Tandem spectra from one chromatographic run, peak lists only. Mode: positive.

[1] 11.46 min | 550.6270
strong (>30%): 550.627
weak (<5%): 90.946 140.952 158.945 181.063 193.107 197.061 209.060 273.133 282.303 295.136 296.322 298.335 299.342 335.208 355.062 356.382 363.177 485.116 489.282 531.342 547.425 548.369

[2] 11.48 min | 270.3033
strong (>30%): 186.203 270.303
weak (<5%): 83.059 85.073 95.057 100.049 100.086 102.102 184.188 185.188 187.207 209.138 226.238 227.241 230.128 254.237 268.249

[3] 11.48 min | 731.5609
strong (>30%): 349.190 731.560
medium (5-30%): 350.194
weak (<5%): 97.074 135.096 147.096 149.112 161.112 179.158 257.215 297.247 319.179 351.197 369.344 381.344 383.361 687.442 728.574 729.575

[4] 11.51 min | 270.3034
strong (>30%): 186.204 270.303
weak (<5%): 100.085 102.102 107.060 172.068 184.187 185.188 187.209 204.047 226.238

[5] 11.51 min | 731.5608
strong (>30%): 349.191 731.560
medium (5-30%): 350.194
weak (<5%): 105.044 107.058 109.074 135.093 147.094 149.110 158.944 161.114 347.254 351.197 369.343 381.342 383.358 669.620 687.442 728.583 729.563

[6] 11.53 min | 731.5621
strong (>30%): 349.190 731.562
medium (5-30%): 350.194 729.587
weak (<5%): 107.060 109.077 121.079 135.094 147.097 149.110 159.098 161.112 163.123 175.127 201.148 207.081 229.181 257.206 347.249 351.200 359.296 369.352 381.347 383.362 384.363 687.438 728.460 728.583

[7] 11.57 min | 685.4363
strong (>30%): 685.439
medium (5-30%): 165.073 277.096 682.597 683.444 683.568 683.619
weak (<5%): 137.072 221.060 226.935 255.195 275.116 283.193 619.422

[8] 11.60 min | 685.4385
strong (>30%): 685.437
medium (5-30%): 226.943 277.092 682.599 683.625
weak (<5%): 109.076 123.020 139.009 165.072 173.003 181.066 193.071 278.097 305.164 309.159 335.189 339.172 365.151 614.556 683.447 683.517

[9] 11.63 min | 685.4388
strong (>30%): 685.435
medium (5-30%): 277.092 682.602 683.606
weak (<5%): 135.094 165.074 173.110 183.046 223.080 237.090 319.096 343.211 356.181 395.361 583.505 614.546 683.517

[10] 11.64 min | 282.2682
strong (>30%): 240.254
medium (5-30%): 69.039 71.054 97.074 99.054 115.937 116.946 186.204 198.208 221.210 228.882 238.876 241.258 282.269

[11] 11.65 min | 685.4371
strong (>30%): 685.436
medium (5-30%): 165.072 682.597 683.595 683.637
weak (<5%): 166.074 204.040 277.096 325.155 343.222 355.183 367.276 367.329 385.164 395.363 539.239 683.428 683.527

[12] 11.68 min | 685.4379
strong (>30%): 685.438
medium (5-30%): 85.001 165.069 682.601 683.619
weak (<5%): 161.115 166.076 167.048 205.070 255.109 277.095 315.154 355.184 367.327 683.324 683.433 683.539

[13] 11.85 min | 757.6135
strong (>30%): 375.243 755.593 757.610
medium (5-30%): 376.248 383.366 409.376
weak (<5%): 123.017 159.100 161.110 215.162 216.919 311.267 313.167 325.292 329.164 331.184 348.173 349.197 359.214 384.364 387.245 388.240 739.586 754.532

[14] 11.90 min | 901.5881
strong (>30%): 591.260 592.265 623.285 901.588
medium (5-30%): 531.238 532.237 559.233 563.264 593.267 622.280 624.288 869.567 870.562
weak (<5%): 503.241 549.241 560.238 561.375 564.278 575.259 576.269 590.247 591.191 594.267 625.284 871.560 898.728 899.700

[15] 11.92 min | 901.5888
strong (>30%): 591.260 592.261 623.287 901.588
medium (5-30%): 531.237 532.236 559.234 560.231 563.268 593.266 622.277 624.290 625.289 869.562 870.560
weak (<5%): 321.164 473.238 503.257 515.240 533.252 564.272 565.271 575.256 590.245 594.270 869.486 871.569 899.701

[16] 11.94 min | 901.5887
strong (>30%): 591.260 592.264 623.284 901.590
medium (5-30%): 531.238 532.239 559.231 563.263 622.280 624.289 869.560 870.566
weak (<5%): 515.241 516.247 533.256 541.214 549.243 560.244 564.268 575.266 590.248 593.266 625.291 871.583 897.735 898.722 899.781

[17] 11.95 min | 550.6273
strong (>30%): 550.628
medium (5-30%): 296.323
weak (<5%): 158.945 177.067 209.065 211.077 223.076 237.092 279.106 293.131 297.325 298.335 299.339 356.381 381.190 534.592 547.278 548.613

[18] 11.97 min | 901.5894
strong (>30%): 591.260 592.263 623.287 901.592
medium (5-30%): 531.236 532.238 559.235 563.266 564.268 593.265 622.281 624.288 869.563 870.563
weak (<5%): 459.216 516.247 558.229 560.239 561.249 565.267 575.276 590.261 594.275 625.289 871.562 899.713

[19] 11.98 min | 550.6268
strong (>30%): 550.626
medium (5-30%): 296.322
weak (<5%): 90.951 123.019 177.069 204.044 209.064 266.986 281.088 298.337 299.055 334.115 356.378 534.587 535.598 547.375 548.380 548.608

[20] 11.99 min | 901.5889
strong (>30%): 591.259 592.264 623.285
medium (5-30%): 531.237 559.232 563.264 564.269 593.267 622.278 624.289 869.562 870.565 901.588
weak (<5%): 503.244 515.244 532.237 533.252 549.253 560.235 565.272 575.263 590.259 625.285 871.568

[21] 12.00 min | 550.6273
strong (>30%): 550.628
medium (5-30%): 296.322
weak (<5%): 123.018 251.111 297.321 298.333 300.058 315.183 319.139 346.224 351.144 361.152 491.302 547.383 548.608

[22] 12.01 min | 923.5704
strong (>30%): 537.226 613.241 645.270 646.275 923.572
medium (5-30%): 538.227 614.251 625.221 626.227 627.218 643.231 647.277 919.589 920.586 921.531
weak (<5%): 537.147 539.243 565.208 569.254 580.244 593.202 594.194 615.243 628.236 641.297 663.281 903.516 921.720

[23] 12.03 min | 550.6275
strong (>30%): 550.627
medium (5-30%): 296.318
weak (<5%): 106.941 158.943 162.980 181.062 191.050 195.083 209.061 223.048 225.028 297.329 298.336 299.051 299.342 300.317 307.147 321.119 325.152 331.174 355.065 534.590 547.377 548.381 548.612

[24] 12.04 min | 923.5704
strong (>30%): 537.225 613.244 625.223 643.230 645.269 646.272 923.573
medium (5-30%): 538.229 539.237 614.247 626.220 627.217 628.223 640.283 644.236 647.269 903.524 919.587 921.540
weak (<5%): 355.064 565.201 580.273 581.213 642.231 905.508 906.513 920.589 921.674

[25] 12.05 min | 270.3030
strong (>30%): 186.203 270.303
medium (5-30%): 187.207
weak (<5%): 85.075 100.086 102.101 142.141 150.087 184.187 226.237 227.242 231.106 254.232 268.249

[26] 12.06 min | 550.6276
strong (>30%): 550.627
medium (5-30%): 296.322
weak (<5%): 90.949 193.064 197.063 221.102 223.044 223.079 235.120 267.148 297.325 298.335 337.116 355.058 356.387 361.158 421.180 534.595 535.582 547.385 548.370 548.607 548.852

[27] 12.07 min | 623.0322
strong (>30%): 540.005 623.033
medium (5-30%): 204.957 226.938 289.932 331.944 393.963 413.970 415.968 455.980 475.994 477.987 478.989 541.002 558.018 559.017 606.622 607.627 621.423
weak (<5%): 287.939 288.923 353.941 355.065 373.959 416.949 493.998

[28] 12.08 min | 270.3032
strong (>30%): 186.203 270.303
medium (5-30%): 102.102 226.239
weak (<5%): 83.059 85.074 100.085 114.106 134.944 134.981 148.064 158.169 184.187 187.207 188.209 204.045 234.029 254.236 268.253

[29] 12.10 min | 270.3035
strong (>30%): 186.203 270.303
medium (5-30%): 226.237
weak (<5%): 85.072 97.073 102.102 114.103 128.119 135.057 158.168 184.184 187.208 189.117 204.046 227.237 230.128 268.253

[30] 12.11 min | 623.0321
strong (>30%): 540.005 623.032
medium (5-30%): 331.941 351.952 393.963 413.973 415.969 455.985 457.983 475.988 477.987 541.007 558.019 606.617
weak (<5%): 311.934 411.976

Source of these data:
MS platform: maXis
Study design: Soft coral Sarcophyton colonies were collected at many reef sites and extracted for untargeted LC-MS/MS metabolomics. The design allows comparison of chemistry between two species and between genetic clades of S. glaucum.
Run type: blank
Method: C18 reverse phase, ESI positive, maXis
Data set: Sarcophyton coral samples from Palau
Tags: coral
MassIVE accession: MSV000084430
